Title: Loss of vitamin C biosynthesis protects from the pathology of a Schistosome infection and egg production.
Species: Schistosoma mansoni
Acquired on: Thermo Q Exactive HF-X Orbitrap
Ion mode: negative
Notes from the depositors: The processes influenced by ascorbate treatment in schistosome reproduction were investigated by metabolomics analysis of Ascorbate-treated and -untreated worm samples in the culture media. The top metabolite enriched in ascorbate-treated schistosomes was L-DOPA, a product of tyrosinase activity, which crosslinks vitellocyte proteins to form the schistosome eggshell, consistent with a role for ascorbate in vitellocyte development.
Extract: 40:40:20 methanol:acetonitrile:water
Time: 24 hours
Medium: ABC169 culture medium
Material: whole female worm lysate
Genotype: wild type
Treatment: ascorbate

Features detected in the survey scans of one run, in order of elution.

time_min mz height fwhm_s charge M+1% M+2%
5.90 202.083 7.5e5 12 - - -
5.90 112.988 6.5e5 20 - - -
5.90 239.004 5.5e5 9 - - -
5.90 252.942 5.2e5 9 - - -
5.90 90.019 5.1e5 18 - - -
5.90 234.010 4.2e5 22 - - -
5.90 135.945 4.2e5 25 - - -
5.90 145.014 4.1e5 22 - - -
5.90 87.027 3.8e5 12 - - -
5.90 170.057 3.8e5 16 - - -
5.90 360.072 3.7e5 10 - - -
5.90 169.098 3.6e5 18 - - -
5.90 158.871 2.6e5 7 - - -
5.90 140.072 2.4e5 30 - - -
5.90 316.152 2.1e5 10 - - -
5.90 130.005 1.9e5 28 - - -
5.90 281.091 1.9e5 11 - - -
5.90 268.105 1.9e5 20 - - -
5.90 173.057 1.8e5 22 - - -
5.90 132.030 1.7e5 15 - - -
5.90 284.125 1.7e5 14 - - -
5.90 238.007 1.6e5 8 - - -
5.90 248.973 1.6e5 31 - - -
5.90 226.084 1.6e5 10 - - -
5.90 83.014 1.6e5 19 - - -
5.90 199.098 1.4e5 22 - - -
5.90 275.071 1.3e5 6 - - -
5.90 133.014 1.3e5 15 - - -
5.90 146.082 1.3e5 17 - - -
5.90 162.020 1.3e5 10 - - -
5.90 339.200 1.2e5 9 - - -
5.90 163.025 1.0e5 12 - - -
5.92 187.098 1.3e6 12 1 9 -
5.92 196.065 8.4e5 16 - - -
5.92 198.954 7.3e5 9 - - -
5.92 226.013 6.9e5 23 - - -
5.92 131.046 6.4e5 11 - - -
5.92 147.030 5.2e5 16 - - -
5.92 211.084 5.2e5 15 - - -
5.92 174.964 4.6e5 15 - - -
5.92 302.136 2.8e5 14 - - -
5.92 197.958 2.4e5 9 - - -
5.92 188.016 1.3e5 6 - - -
5.92 78.959 1.3e5 14 - - -
5.92 217.030 1.2e5 12 - - -
5.92 152.048 1.1e5 7 - - -
5.94 246.057 1.5e6 19 1 9 31
5.94 126.017 4.9e5 48 - - -
5.94 277.071 4.1e5 10 - - -
5.94 153.031 2.6e5 11 - - -
5.94 152.939 2.6e5 14 - - -
5.94 212.075 2.3e5 20 - - -
5.94 254.939 1.8e5 7 - - -
5.94 154.869 1.6e5 15 - - -
5.94 178.026 1.2e5 15 - - -
5.96 108.902 1.4e6 17 - - -
5.96 110.899 1.1e6 15 - - -
5.96 73.029 5.2e5 45 - - -
5.96 150.033 2.3e5 12 - - -
5.96 137.940 2.2e5 17 - - -
5.96 311.169 2.2e5 28 - - -
5.96 293.176 1.7e5 15 - - -
5.96 176.961 1.7e5 12 - - -
5.96 156.043 1.4e5 12 - - -
5.96 154.062 1.3e5 11 - - -
5.96 251.945 1.3e5 8 - - -
5.96 150.020 1.2e5 20 - - -
5.96 161.019 1.2e5 16 - - -
5.96 253.218 1.1e5 16 - - -
5.96 121.033 9.2e4 11 - - -
5.98 161.057 8.2e5 14 - - -
5.98 103.022 4.1e5 23 - - -
5.98 147.012 3.1e5 17 - - -
5.98 152.872 2.6e5 15 - - -
5.98 292.072 2.3e5 16 - - -
5.98 168.042 2.2e5 11 - - -
5.98 233.084 2.2e5 11 - - -
5.98 282.208 2.1e5 23 - - -
5.98 144.002 1.5e5 19 - - -
5.98 115.004 1.5e5 18 - - -
5.98 215.051 1.4e5 12 - - -
5.98 137.967 1.4e5 15 - - -
5.98 226.990 1.4e5 11 - - -
5.98 227.060 1.4e5 16 - - -
5.98 283.069 1.4e5 11 - - -
5.98 125.001 1.2e5 15 - - -
5.98 118.969 1.2e5 10 - - -
5.98 346.162 1.1e5 15 - - -
5.98 156.030 1.1e5 9 - - -
5.98 356.146 9.7e4 11 - - -
5.98 221.082 9.1e4 11 - - -
5.99 179.029 2.2e6 20 - - -
5.99 208.986 1.9e6 22 - - -
5.99 134.036 1.8e6 24 - - -
5.99 232.013 1.3e6 20 - - -
5.99 228.000 8.5e5 20 - - -
5.99 210.983 6.3e5 25 - - -
5.99 150.031 5.4e5 23 - - -
5.99 234.030 4.4e5 23 - - -
5.99 387.060 4.2e5 42 - - -
5.99 233.020 3.6e5 16 - - -
5.99 327.182 2.9e5 20 - - -
5.99 74.024 2.8e5 32 - - -
5.99 309.171 2.5e5 22 - - -
5.99 228.010 2.5e5 20 - - -
5.99 136.863 2.2e5 16 - - -
5.99 237.124 2.2e5 31 - - -
5.99 292.167 1.9e5 14 - - -
5.99 152.996 1.9e5 10 - - -
5.99 258.075 1.7e5 20 - - -
5.99 290.088 1.6e5 17 - - -
5.99 238.109 1.5e5 17 - - -
5.99 284.775 1.4e5 18 - - -
5.99 304.016 1.2e5 8 - - -
5.99 308.187 1.1e5 19 - - -
5.99 189.004 1.0e5 8 - - -
5.99 269.055 1.0e5 6 - - -
6.01 98.967 2.6e6 20 - - -
6.01 139.043 1.4e6 12 - - -
6.01 273.125 2.5e5 10 - - -
6.01 214.003 2.2e5 22 - - -
6.01 385.975 2.1e5 34 - - -
6.01 364.155 2.1e5 15 - - -
6.01 232.951 1.9e5 30 - - -
6.01 112.896 1.8e5 17 - - -
6.01 72.943 1.4e5 11 - - -
6.01 152.884 1.3e5 17 - - -
6.01 250.043 1.2e5 15 - - -
6.01 215.129 1.1e5 16 - - -
6.01 155.071 1.1e5 8 - - -
6.01 170.046 9.2e4 11 - - -
6.03 168.989 2.3e6 41 - - -
6.03 351.102 4.8e5 9 - - -
6.03 88.004 4.8e5 52 - - -
6.03 98.025 4.6e5 40 - - -
6.03 94.991 4.1e5 16 - - -
6.03 112.999 3.8e5 49 - - -
6.03 164.039 2.5e5 25 - - -
6.03 515.238 1.4e5 16 - - -
6.03 286.772 1.1e5 8 - - -
6.03 299.043 1.0e5 8 - - -
6.05 229.135 2.5e6 9 1 11 -
6.05 402.117 1.3e6 18 1 15 26
6.05 167.021 4.5e5 24 - - -
6.05 387.079 2.1e5 12 - - -
6.05 191.056 2.0e5 18 - - -
6.05 237.018 1.3e5 25 - - -
6.05 140.035 1.1e5 8 - - -
6.05 125.024 1.0e5 19 - - -
6.05 98.969 9.4e4 15 - - -
6.07 114.078 1.5e6 6 - - -
6.07 130.957 9.9e5 19 - - -
6.07 210.932 3.3e5 28 - - -
6.07 96.009 1.9e5 47 - - -
6.07 195.024 1.5e5 17 - - -
6.07 209.934 1.4e5 18 - - -
6.07 215.056 1.4e5 10 - - -
6.07 209.989 1.3e5 32 - - -
6.07 136.991 1.3e5 15 - - -
6.07 417.180 1.2e5 16 - - -
6.09 208.935 1.1e6 24 - - -
6.09 132.954 3.2e5 20 - - -
6.09 406.091 2.6e5 23 - - -
6.09 162.982 2.0e5 45 - - -
6.09 332.916 1.2e5 7 - - -
6.11 330.919 2.5e5 12 - - -
6.11 157.051 1.9e5 50 - - -
6.11 102.064 1.7e5 43 - - -
6.11 255.239 1.6e5 24 - - -
6.11 199.805 1.4e5 12 - - -
6.11 92.930 1.2e5 12 - - -
6.11 162.020 1.0e5 12 - - -
6.13 258.921 2.9e5 14 - - -
6.13 287.008 1.4e5 5 - - -
6.13 123.056 1.4e5 16 - - -
6.13 131.071 1.3e5 10 - - -
6.13 158.082 1.3e5 32 - - -
6.15 210.044 2.4e5 6 - - -
6.15 415.184 2.3e5 19 - - -
6.15 76.970 2.2e5 23 - - -
6.15 223.029 1.4e5 8 - - -
6.15 92.051 1.1e5 6 - - -
6.15 136.048 1.0e5 12 - - -
6.15 77.823 1.0e5 35 - - -
6.15 257.925 9.4e4 8 - - -
6.16 165.067 1.1e5 26 - - -
6.18 101.024 7.8e5 9 - - -
6.18 87.045 7.2e5 50 - - -
6.18 115.040 4.3e5 10 - - -
6.18 286.189 3.1e5 15 - - -
6.18 116.068 2.0e5 24 - - -
6.18 159.066 1.7e5 28 - - -
6.18 185.155 1.4e5 43 - - -
6.18 130.089 1.2e5 20 - - -
6.18 255.309 1.1e5 22 - - -
6.20 116.095 5.1e5 25 - - -
6.20 115.076 3.1e5 58 - - -
6.20 86.025 2.2e5 18 - - -
6.20 145.051 2.0e5 36 - - -
6.20 128.072 1.5e5 16 - - -
6.20 227.079 1.1e5 12 - - -
6.22 151.061 3.4e5 15 - - -
6.22 147.030 2.8e5 16 - - -
6.22 224.166 2.4e5 32 - - -
6.22 325.184 2.4e5 34 - - -
6.22 158.061 2.1e5 15 - - -
6.22 189.035 2.1e5 11 - - -
6.22 148.018 1.9e5 27 - - -
6.22 355.006 1.4e5 35 - - -
6.24 282.084 2.6e6 12 1 14 -
6.24 318.061 3.9e5 11 - - -
6.24 110.025 2.1e5 32 - - -
6.24 172.015 2.0e5 14 - - -
6.24 180.070 1.5e5 16 - - -
6.24 604.239 1.4e5 9 - - -
6.24 238.109 1.3e5 8 - - -
6.26 187.038 4.4e5 17 - - -
6.26 255.035 2.4e5 11 - - -
6.26 184.984 2.0e5 56 - - -
6.26 235.021 2.0e5 12 - - -
6.26 154.049 1.7e5 17 - - -
6.26 195.061 1.3e5 9 - - -
6.26 520.183 1.2e5 7 - - -
6.26 83.014 1.1e5 7 - - -
6.26 198.075 1.0e5 11 - - -
6.28 191.067 2.0e5 15 - - -
6.28 555.131 1.9e5 18 - - -
6.28 109.041 1.9e5 12 - - -
6.28 164.012 1.8e5 17 - - -
6.28 353.009 1.7e5 43 - - -
6.28 95.980 1.3e5 18 - - -
6.28 196.056 1.2e5 42 - - -
6.28 211.134 9.9e4 18 - - -
6.28 113.061 9.7e4 22 - - -
6.30 114.054 2.3e6 12 - - -
6.30 142.051 1.0e6 34 - - -
6.30 270.102 6.9e5 59 - - -
6.30 210.044 5.6e5 10 - - -
6.30 79.957 3.9e5 7 - - -
6.30 212.033 3.0e5 15 - - -
6.30 144.067 1.6e5 25 - - -
6.30 156.067 1.4e5 26 - - -
6.30 150.042 1.2e5 9 - - -
6.30 94.991 1.2e5 10 - - -
6.30 185.057 1.1e5 11 - - -
6.30 176.093 1.0e5 18 - - -
6.30 77.880 9.3e4 8 - - -
6.32 114.058 2.0e6 9 - - -
6.32 115.053 8.3e5 18 - - -
6.32 255.076 5.3e5 11 - - -
6.32 258.183 4.5e5 11 - - -
6.32 114.049 4.5e5 9 - - -
6.32 225.405 2.9e5 20 - - -
6.32 251.101 1.5e5 10 - - -
6.32 239.092 1.5e5 14 - - -
6.32 257.072 1.5e5 12 - - -
6.32 368.983 1.2e5 31 - - -
6.32 298.051 1.1e5 18 - - -
6.32 104.035 1.1e5 19 - - -
6.32 233.082 1.1e5 11 - - -
6.33 135.971 2.5e6 43 - - -
6.33 217.083 9.8e5 10 - - -
6.33 116.060 9.3e5 19 - - -
6.33 196.059 7.1e5 15 - - -
6.33 249.920 1.7e5 10 - - -
6.33 116.934 1.6e5 20 - - -
6.33 279.233 1.3e5 20 - - -
6.33 99.045 1.1e5 18 - - -
6.33 494.194 9.9e4 14 - - -
6.35 74.025 2.9e5 24 - - -
6.35 322.069 2.3e5 24 - - -
6.35 221.025 1.6e5 18 - - -
6.35 247.923 1.5e5 14 - - -
6.35 179.014 1.4e5 5 - - -
6.35 162.020 1.3e5 25 - - -
6.37 237.025 5.9e5 10 - - -
6.37 119.011 1.5e5 9 - - -
6.37 128.009 1.3e5 9 - - -
6.37 429.118 1.1e5 12 - - -
6.37 189.088 9.3e4 8 - - -
6.39 239.096 6.3e5 15 - - -
6.39 237.099 5.0e5 15 - - -
6.39 176.826 2.7e5 9 - - -
6.39 515.142 2.5e5 11 - - -
6.39 757.253 2.2e5 12 - - -
6.39 130.090 1.0e5 33 - - -
6.39 130.040 9.3e4 8 - - -
6.41 475.190 1.3e6 10 1 15 8
6.41 259.073 5.8e5 16 - - -
6.41 112.040 4.0e5 46 - - -
6.41 514.149 2.4e5 16 - - -
6.41 435.139 2.4e5 14 - - -
6.41 237.079 1.7e5 15 - - -
6.41 255.157 1.5e5 150 - - -
6.41 326.111 1.5e5 24 - - -
6.41 283.256 9.5e4 16 - - -
6.43 238.091 4.8e5 15 1 17 58
6.43 159.030 9.5e4 7 - - -
6.45 79.958 5.7e5 12 - - -
6.45 458.181 4.8e5 12 - - -
6.45 238.089 3.4e5 14 - - -
6.47 513.146 1.4e6 14 - - -
6.47 162.839 1.2e6 5 - - -
6.47 160.842 1.1e6 8 - - -
6.47 367.106 1.0e6 10 1 20 -
6.47 172.832 7.5e5 9 - - -
6.47 417.155 6.7e5 10 - - -
6.47 164.836 4.7e5 6 - - -
6.47 197.808 4.6e5 12 - - -
6.47 195.811 3.1e5 19 - - -
6.47 366.109 2.8e5 13 - - -
6.47 199.805 2.7e5 11 - - -
6.47 335.069 2.6e5 16 - - -
6.47 773.227 2.2e5 10 - - -
6.47 275.048 1.8e5 15 - - -
6.47 308.099 1.8e5 8 - - -
6.47 425.141 1.6e5 10 - - -
6.47 368.983 1.2e5 7 - - -
6.47 255.823 1.1e5 7 - - -
6.49 319.095 6.3e5 13 - - -
6.49 571.105 1.7e5 19 - - -
6.49 194.046 1.2e5 30 - - -
6.49 143.054 1.0e5 9 - - -
6.49 271.228 9.9e4 42 - - -
6.49 167.837 9.7e4 7 - - -
6.49 256.065 9.2e4 8 - - -
6.50 201.026 2.3e6 8 - - -
6.50 283.030 2.6e5 23 - - -
6.50 150.020 1.1e5 11 - - -
6.50 131.091 1.1e5 5 - - -
6.52 258.056 9.2e5 23 1 12 -
6.52 71.014 3.1e5 19 - - -
6.54 119.011 1.8e5 55 - - -
6.54 214.974 1.3e5 14 - - -
6.54 113.061 1.1e5 42 - - -
6.54 168.795 1.0e5 27 - - -
6.54 219.099 9.6e4 7 - - -
6.56 114.058 3.9e5 15 - - -
6.56 140.986 2.2e5 40 - - -
6.56 213.186 1.5e5 10 - - -
6.58 142.998 9.3e5 8 - - -
6.58 257.063 3.3e5 15 - - -
6.58 199.134 2.0e5 96 - - -
6.58 399.189 1.1e5 13 - - -
6.60 174.827 1.3e6 30 1 21 87
6.60 89.026 6.8e5 7 - - -
6.60 240.970 5.5e5 17 - - -
6.60 202.026 5.1e5 15 1 16 -
6.60 141.048 2.3e5 18 - - -
6.60 299.007 1.6e5 15 - - -
6.60 185.057 1.3e5 10 - - -
6.60 172.872 1.1e5 17 - - -
6.62 244.965 2.4e5 16 - - -
6.62 141.014 1.3e5 21 - - -
6.62 215.027 1.3e5 15 - - -
6.62 178.823 1.3e5 14 - - -
6.62 141.013 1.2e5 26 - - -
6.62 220.996 1.1e5 19 - - -
6.62 165.067 1.0e5 43 - - -
6.64 135.971 2.2e6 6 - - -
6.64 242.967 3.4e5 14 - - -
6.64 192.959 2.7e5 14 - - -
6.64 236.992 2.0e5 32 - - -
6.64 176.981 2.0e5 34 - - -
6.64 223.020 1.7e5 25 - - -
6.64 218.023 1.3e5 13 - - -
6.64 137.967 1.1e5 24 - - -
6.64 417.199 1.1e5 9 - - -
6.64 172.788 9.3e4 22 - - -
6.66 158.989 3.3e5 33 - - -
6.66 170.836 2.8e5 9 - - -
6.66 141.019 2.1e5 6 - - -
6.66 180.062 1.6e5 10 - - -
6.66 119.050 1.5e5 13 - - -
6.66 322.078 1.3e5 11 - - -
6.66 155.071 1.0e5 31 - - -
6.66 174.832 1.0e5 29 - - -
6.68 262.070 4.6e5 13 1 19 -
6.68 315.931 4.4e5 11 - - -
6.68 317.928 2.1e5 10 - - -
6.68 144.030 1.5e5 7 - - -
6.68 255.225 9.8e4 6 - - -
6.68 338.056 9.2e4 11 - - -
6.69 238.025 6.4e5 10 - - -
6.69 146.046 4.8e5 7 - - -
6.69 114.034 4.2e5 19 - - -
6.69 163.040 2.8e5 10 - - -
6.69 297.244 2.5e5 68 1 32 -
6.69 140.987 2.1e5 19 - - -
6.69 202.049 2.0e5 13 - - -
6.69 127.897 1.5e5 58 - - -
6.69 170.875 1.3e5 19 - - -
6.69 337.045 1.2e5 6 - - -
6.69 383.123 1.0e5 7 - - -
6.71 114.033 4.2e5 25 - - -
6.71 313.934 3.4e5 11 - - -
6.71 240.022 2.5e5 9 - - -
6.71 278.044 1.9e5 10 - - -
6.71 256.094 1.3e5 7 - - -
6.71 193.013 1.2e5 11 - - -
